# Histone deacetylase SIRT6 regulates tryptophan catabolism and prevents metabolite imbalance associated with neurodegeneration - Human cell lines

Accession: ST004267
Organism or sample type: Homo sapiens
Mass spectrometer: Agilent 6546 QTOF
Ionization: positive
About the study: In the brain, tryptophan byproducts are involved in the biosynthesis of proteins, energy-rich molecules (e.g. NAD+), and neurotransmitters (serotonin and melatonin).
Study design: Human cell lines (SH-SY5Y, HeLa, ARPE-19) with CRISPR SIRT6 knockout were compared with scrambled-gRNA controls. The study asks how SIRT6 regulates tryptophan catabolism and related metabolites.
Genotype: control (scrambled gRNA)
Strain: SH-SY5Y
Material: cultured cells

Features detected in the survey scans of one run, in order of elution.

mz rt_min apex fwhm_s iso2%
449.148 12.15 5.0e4 9 -
466.174 12.15 2.0e4 11 -
213.148 12.15 1.7e4 6 -
186.185 12.17 9.1e4 5 -
774.446 12.17 6.8e4 165 -
446.311 12.17 3.6e4 5 -
890.654 12.17 3.1e4 163 -
189.091 12.17 1.8e4 6 -
471.130 12.17 1.8e4 10 -
787.960 12.19 1.0e5 180 -
515.550 12.19 9.5e4 5 -
375.357 12.19 4.1e4 5 -
302.305 12.19 2.1e4 6 -
700.401 12.19 1.8e4 164 -
242.284 12.21 3.2e4 8 -
223.096 12.23 1.4e5 5 -
245.078 12.23 1.2e5 5 -
177.055 12.23 7.8e4 5 -
934.009 12.23 2.0e4 174 -
229.119 12.23 1.8e4 5 -
269.172 12.23 1.8e4 5 -
892.979 12.25 4.5e4 150 -
810.945 12.25 1.9e4 149 -
70.991 12.25 1.8e4 114 -
256.300 12.27 4.3e4 8 -
910.987 12.27 2.4e4 134 -
535.297 12.27 1.9e4 108 -
219.138 12.27 1.7e4 6 -
400.342 12.29 7.5e4 5 -
327.008 12.29 2.0e4 6 -
775.449 12.29 1.8e4 160 -
329.005 12.29 1.7e4 6 -
292.102 12.31 4.7e4 167 -
311.185 12.31 4.4e4 5 -
333.166 12.31 4.2e4 5 -
639.223 12.31 2.8e4 150 -
709.402 12.31 2.5e4 154 -
221.153 12.33 3.6e4 6 -
209.153 12.33 2.5e4 6 -
210.185 12.35 4.2e4 6 -
156.042 12.35 2.7e4 130 -
204.086 12.35 2.2e4 154 -
541.638 12.35 1.7e4 132 -
910.486 12.42 2.3e4 159 -
497.332 12.44 8.8e4 5 -
515.320 12.44 7.6e4 5 -
493.338 12.44 6.6e4 5 -
237.106 12.44 5.2e4 5 -
449.348 12.44 4.3e4 5 -
507.353 12.44 4.2e4 5 -
434.312 12.44 3.3e4 5 -
465.306 12.44 2.6e4 5 -
407.301 12.44 2.4e4 5 -
466.228 12.44 2.0e4 5 -
205.122 12.46 4.7e4 5 -
366.139 12.48 1.2e5 178 -
307.247 12.50 1.7e4 6 -
216.138 12.52 8.5e4 5 -
329.229 12.52 5.5e4 8 -
118.094 12.52 3.3e4 15 -
426.357 12.54 4.2e4 5 -
802.461 12.54 1.7e4 11 -
432.237 12.56 1.1e5 5 -
453.167 12.56 8.3e4 5 -
773.944 12.56 7.8e4 162 -
415.211 12.56 5.2e4 4 -
947.451 12.56 1.7e4 120 -
595.656 12.58 1.6e4 137 -
213.148 12.60 8.0e4 5 -
195.138 12.60 6.1e4 5 -
89.008 12.60 4.5e4 112 -
788.963 12.63 5.2e4 174 -
92.503 12.63 5.0e4 138 -
241.143 12.63 2.2e4 5 -
336.141 12.65 6.0e4 5 -
323.146 12.65 5.0e4 6 -
359.217 12.65 4.1e4 5 -
272.258 12.65 2.1e4 14 -
328.357 12.65 2.0e4 8 -
292.246 12.65 1.8e4 8 -
318.190 12.65 1.7e4 9 -
300.289 12.67 1.5e5 6 -
322.271 12.67 1.8e4 6 -
288.253 12.69 1.5e5 5 -
310.235 12.69 1.4e5 5 -
242.284 12.69 9.9e4 8 -
208.167 12.69 3.9e4 5 -
427.314 12.69 2.7e4 5 -
925.003 12.69 2.7e4 155 -
172.170 12.69 1.9e4 5 -
227.212 12.71 5.9e4 5 -
295.190 12.71 5.9e4 5 -
222.185 12.71 1.7e4 5 -
250.216 12.73 8.5e4 10 -
291.243 12.73 8.2e4 10 -
297.110 12.73 5.5e4 5 -
121.101 12.73 5.0e4 5 -
83.085 12.73 4.6e4 10 -
151.148 12.73 4.3e4 10 -
125.096 12.73 4.2e4 10 -
244.227 12.73 4.0e4 10 -
109.101 12.73 4.0e4 10 -
149.132 12.73 3.4e4 10 -
249.183 12.73 3.3e4 10 -
95.085 12.73 3.2e4 10 -
107.085 12.73 2.0e4 8 -
111.117 12.73 1.7e4 9 -
200.201 12.75 1.5e5 5 -
285.203 12.75 1.3e5 5 -
91.039 12.75 1.1e5 5 -
788.461 12.75 8.8e4 184 -
219.195 12.75 5.5e4 4 -
280.248 12.75 4.8e4 5 -
71.085 12.75 4.7e4 5 -
69.994 12.75 4.5e4 122 -
213.148 12.75 4.3e4 5 -
57.070 12.75 3.6e4 6 -
308.279 12.75 3.5e4 5 -
329.229 12.75 3.2e4 5 -
924.502 12.75 3.0e4 158 -
263.221 12.75 2.6e4 5 -
388.341 12.77 3.6e4 5 -
494.323 12.77 2.7e4 5 -
143.959 12.79 2.3e4 148 -
367.142 12.79 2.2e4 108 -
118.094 12.81 3.1e4 13 -
91.008 12.83 5.8e4 135 -
250.118 12.83 5.3e4 5 -
288.199 12.83 3.4e4 5 -
111.521 12.83 2.3e4 133 -
257.115 12.83 2.2e4 11 -
186.981 12.86 6.4e4 138 -
183.080 12.86 4.1e4 5 -
184.985 12.88 1.5e5 155 -
112.018 12.88 8.2e4 138 -
92.006 12.88 3.4e4 130 -
328.357 12.88 3.1e4 8 -
198.185 12.92 1.0e5 5 -
337.234 12.92 6.8e4 11 -
360.310 12.92 5.2e4 6 -
404.336 12.92 2.0e4 5 -
414.357 12.94 5.2e4 6 -
197.153 12.94 4.7e4 5 -
332.279 12.94 3.1e4 6 -
244.227 12.94 2.1e4 6 -
332.331 12.96 1.5e5 6 -
436.339 12.96 2.2e4 5 -
400.280 12.98 2.8e4 5 -
227.164 13.02 8.6e4 5 -
214.216 13.02 4.2e4 5 -
360.216 13.02 3.1e4 6 -
337.141 13.02 2.4e4 6 -
815.920 13.02 2.0e4 103 -
270.315 13.04 5.5e4 13 -
372.347 13.04 4.4e4 5 -
249.182 13.09 8.5e4 5 -
272.258 13.09 6.5e4 5 -
227.200 13.09 3.6e4 5 -
430.352 13.09 1.7e4 6 -
337.234 13.15 1.0e5 5 -
332.279 13.15 2.3e4 5 -
360.310 13.15 2.1e4 8 -
199.169 13.17 2.1e4 6 -
118.094 13.19 3.0e4 104 -
734.525 13.19 2.1e4 5 -
337.104 13.21 2.6e4 5 -
690.502 13.23 4.0e4 9 -
416.373 13.23 2.2e4 8 -
65.013 13.25 3.4e4 499 -
646.472 13.27 4.0e4 5 -
651.428 13.27 3.3e4 5 -
277.079 13.27 2.2e4 5 -
399.357 13.31 4.4e4 6 -
421.340 13.31 3.0e4 5 -
167.070 13.34 5.4e4 6 -
602.446 13.34 5.0e4 5 -
607.402 13.34 3.1e4 5 -
209.153 13.36 5.6e4 9 -
282.206 13.36 1.9e4 6 -
558.420 13.38 5.7e4 5 -
563.375 13.38 4.3e4 5 -
369.383 13.38 3.0e4 10 -
335.219 13.38 1.8e4 13 -
925.506 13.40 1.8e4 155 -
236.029 13.40 1.7e4 6 -
299.182 13.42 1.4e5 6 -
514.394 13.42 6.1e4 6 -
294.227 13.42 5.7e4 6 -
519.349 13.42 4.8e4 5 -
322.258 13.42 3.7e4 6 -
277.201 13.42 2.1e4 5 -
311.126 13.46 2.0e4 5 -
470.368 13.48 6.4e4 5 -
475.323 13.48 4.4e4 6 -
140.076 13.48 2.0e4 128 -
416.372 13.48 1.8e4 5 -
431.297 13.50 5.6e4 6 -
437.312 13.52 1.3e5 5 -
414.237 13.52 1.2e5 5 -
426.342 13.52 4.5e4 5 -
391.164 13.52 3.1e4 5 -
392.254 13.52 2.8e4 5 -
200.201 13.54 1.5e5 6 -
387.271 13.54 7.8e4 6 -
382.316 13.54 3.7e4 6 -
347.219 13.54 3.0e4 5 -
370.295 13.54 2.2e4 5 -
325.237 13.54 1.9e4 6 -
395.276 13.59 1.5e5 6 -
343.245 13.59 6.2e4 5 -
377.135 13.59 4.2e4 6 -
400.211 13.59 4.1e4 6 -
512.355 13.59 3.8e4 5 -
299.219 13.59 2.5e4 5 -
338.290 13.59 2.5e4 5 -
366.320 13.59 1.9e4 5 -
338.341 13.61 2.0e4 39 -
221.153 13.65 3.1e4 5 -
197.154 13.67 7.1e4 5 -
262.180 13.67 3.2e4 5 -
400.378 13.69 3.0e4 6 -
352.230 13.69 2.4e4 9 -
495.831 13.69 1.7e4 5 -
200.201 13.71 7.9e4 6 -
141.072 13.71 2.5e4 108 -
261.105 13.73 9.2e4 6 -
283.088 13.73 6.9e4 6 -
473.817 13.73 2.1e4 5 -
298.347 13.77 7.8e4 16 -
279.101 13.80 9.8e4 5 -
363.099 13.80 3.4e4 5 -
372.135 13.80 2.7e4 5 -
451.804 13.80 2.7e4 5 -
496.338 13.80 2.4e4 8 -
429.791 13.84 3.8e4 6 -
427.312 13.84 2.3e4 6 -
223.169 13.84 2.0e4 5 -
732.480 13.86 1.7e4 189 -
312.229 13.90 1.3e5 8 -
289.154 13.90 9.7e4 8 -
792.565 13.90 5.2e4 10 -
407.778 13.90 4.1e4 5 -
410.256 13.90 2.3e4 5 -
797.522 13.90 2.2e4 5 -
267.172 13.92 1.0e5 8 -
336.310 13.92 9.7e4 11 -
357.261 13.92 6.5e4 14 -
308.279 13.92 5.0e4 11 -
269.209 13.92 4.7e4 11 -
352.305 13.92 2.3e4 15 -
748.540 13.94 5.5e4 6 -
325.143 13.94 5.2e4 5 -
753.496 13.94 4.8e4 6 -
370.201 13.94 4.3e4 5 -
388.243 13.94 2.2e4 5 -
788.541 13.94 2.0e4 180 -
291.253 13.94 1.9e4 13 -
228.232 13.96 3.0e4 5 -
704.515 14.00 8.6e4 5 -
709.470 14.00 7.1e4 5 -
342.300 14.00 2.2e4 10 -
327.156 14.02 4.6e4 5 -
350.232 14.02 3.6e4 5 -
266.211 14.05 1.4e5 14 -
660.488 14.05 1.1e5 6 -
665.444 14.05 8.7e4 6 -
374.253 14.05 3.0e4 8 -
221.153 14.05 2.9e4 13 -
238.180 14.05 2.4e4 11 -
351.177 14.05 2.2e4 8 -
791.561 14.07 7.9e4 194 -
339.286 14.07 1.7e4 29 -
546.487 14.09 2.6e4 29 -
616.462 14.11 1.5e5 5 -
621.417 14.11 1.1e5 5 -
195.174 14.11 3.6e4 5 -
644.494 14.11 2.0e4 6 -
211.169 14.11 1.7e4 5 -
352.230 14.13 4.4e4 6 -
257.147 14.13 4.3e4 79 -
220.112 14.13 1.9e4 5 -
249.185 14.15 5.0e4 5 -
204.138 14.15 3.8e4 5 -
308.279 14.15 2.5e4 6 -
577.391 14.17 1.1e5 6 -
336.310 14.17 5.0e4 8 -
600.467 14.17 2.2e4 8 -
338.266 14.19 5.4e4 5 -
436.395 14.19 4.1e4 6 -
316.284 14.19 3.0e4 5 -
455.345 14.19 2.1e4 5 -
853.470 14.19 2.0e4 6 -
848.515 14.19 1.9e4 8 -
533.365 14.21 1.4e5 5 -
209.153 14.21 2.6e4 6 -
176.139 14.21 2.2e4 84 -
804.478 14.23 4.4e4 71 -
809.444 14.23 2.8e4 6 -
322.271 14.23 1.9e4 8 -
489.339 14.25 1.5e5 6 -
59.060 14.25 5.0e4 179 -
512.415 14.25 4.5e4 6 -
322.237 14.28 1.5e5 5 -
156.042 14.28 7.7e4 110 -
760.462 14.28 3.8e4 8 -
765.417 14.28 2.9e4 8 -
440.357 14.32 1.4e5 6 -
468.389 14.32 6.1e4 6 -
716.435 14.32 3.8e4 6 -
351.261 14.32 2.9e4 9 -
721.391 14.32 2.9e4 8 -
340.393 14.32 2.7e4 14 -
396.331 14.34 1.0e5 6 -
424.363 14.34 7.2e4 6 -
281.247 14.34 2.2e4 8 -
365.135 14.36 3.6e4 10 -
672.409 14.36 2.7e4 6 -
269.208 14.38 1.5e5 6 -
313.235 14.38 1.3e5 6 -
380.337 14.38 9.6e4 6 -
336.310 14.38 9.6e4 6 -
352.305 14.38 8.0e4 5 -
444.308 14.38 4.5e4 5 -
292.284 14.38 4.0e4 6 -
308.279 14.38 3.5e4 6 -
421.232 14.38 3.4e4 5 -
677.365 14.38 2.6e4 9 -
399.249 14.38 2.4e4 6 -
247.226 14.38 2.3e4 6 -
335.279 14.38 2.0e4 6 -
262.143 14.40 3.5e4 5 -
388.211 14.40 2.3e4 10 -
277.180 14.42 9.7e4 5 -
449.287 14.42 2.3e4 5 -
633.339 14.42 2.1e4 8 -
361.234 14.44 5.2e4 5 -
384.310 14.44 4.0e4 6 -
405.260 14.44 2.0e4 5 -
317.208 14.46 3.2e4 8 -
358.201 14.48 2.6e4 6 -
177.135 14.48 2.2e4 58 -
213.148 14.55 9.8e4 6 -
297.146 14.55 5.5e4 4 -
195.174 14.61 1.9e4 6 -
411.093 14.63 5.6e4 5 -
435.809 14.63 1.7e4 13 -
383.203 14.65 1.1e5 5 -
406.279 14.65 6.5e4 5 -
162.907 14.65 3.9e4 130 -
853.584 14.65 2.2e4 14 -
438.287 14.65 2.2e4 14 -
283.224 14.67 3.4e4 11 -
784.509 14.67 3.3e4 147 -
742.536 14.69 2.9e4 89 -
248.200 14.69 2.5e4 5 -
811.534 14.69 2.0e4 6 -
689.557 14.69 1.9e4 164 -
758.568 14.71 1.1e5 5 29
812.540 14.71 9.6e4 81 16
732.552 14.71 9.5e4 6 17
813.683 14.71 8.9e4 6 21
782.495 14.71 6.1e4 167 -
725.508 14.71 5.8e4 90 -
186.981 14.71 5.6e4 24 -
291.229 14.71 5.6e4 6 -
314.305 14.71 5.1e4 6 -
716.521 14.71 4.7e4 90 -
185.115 14.71 4.4e4 129 -
103.955 14.71 3.8e4 152 -
720.552 14.71 3.8e4 73 -
909.545 14.71 3.4e4 132 -
816.646 14.71 3.4e4 6 -
746.567 14.71 3.1e4 81 -
788.614 14.71 3.1e4 6 -
784.582 14.71 3.0e4 6 -
317.115 14.71 2.9e4 6 -
801.683 14.71 2.8e4 6 -
762.598 14.71 2.7e4 6 -
787.667 14.71 2.6e4 8 -
780.550 14.71 2.6e4 13 -
269.247 14.71 2.4e4 5 -
790.626 14.71 2.2e4 6 -
703.573 14.71 2.2e4 6 -
835.665 14.71 1.9e4 50 -
754.534 14.71 1.9e4 38 -
149.023 14.71 1.9e4 5 -
105.954 14.71 1.8e4 143 -
748.580 14.71 1.8e4 8 -
840.572 14.71 1.7e4 159 -
748.619 14.71 1.6e4 9 -
767.512 14.73 2.8e4 6 -
762.556 14.73 2.7e4 6 -
205.086 14.73 2.4e4 5 -
687.544 14.73 1.7e4 247 -
834.521 14.76 3.2e4 78 -
330.073 14.76 2.8e4 89 -
305.171 14.78 1.8e4 5 -
368.424 14.80 6.8e4 20 -
718.532 14.80 5.7e4 8 -
453.306 14.80 4.6e4 5 -
